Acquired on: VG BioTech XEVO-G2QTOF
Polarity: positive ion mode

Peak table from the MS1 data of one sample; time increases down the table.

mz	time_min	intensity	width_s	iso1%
232.014	12.27	2.9e2	3	-
236.023	12.27	2.8e2	2	-
354.288	12.27	2.8e2	3	-
171.149	12.27	5.1e2	3	-
170.097	12.27	4.8e2	3	-
234.019	12.27	6.0e2	3	-
231.100	12.29	3.5e2	1	-
149.023	12.29	3.2e2	1	-
391.281	12.29	3.8e2	1	-
375.213	12.30	5.6e2	2	-
196.063	12.30	5.0e2	1	-
130.159	12.30	4.3e2	2	-
171.148	12.30	4.0e2	1	-
376.221	12.30	2.8e2	1	-
146.980	12.30	5.7e2	3	-
217.106	12.30	5.1e2	1	-
338.343	12.30	3.3e2	1	-
368.303	12.31	3.2e2	1	-
171.151	12.31	3.8e2	1	-
289.139	12.31	4.5e2	1	-
182.191	12.32	4.5e2	5	-
112.087	12.32	3.3e2	2	-
251.184	12.33	2.8e2	1	-
289.141	12.33	4.5e2	0	-
625.197	12.33	3.0e2	1	-
368.303	12.33	3.2e2	1	-
429.242	12.34	5.3e2	2	-
245.120	12.34	3.9e2	1	-
359.238	12.34	2.8e2	2	-
391.282	12.34	3.6e2	2	-
612.189	12.34	5.2e2	1	-
249.208	12.34	3.4e2	3	-
612.173	12.34	2.9e2	1	-
158.098	12.35	4.6e2	1	-
633.110	12.35	4.4e2	1	-
547.356	12.35	2.7e2	1	-
234.018	12.35	6.0e2	5	-
422.301	12.35	3.1e2	1	-
102.127	12.35	2.8e2	3	-
170.098	12.36	3.4e2	1	-
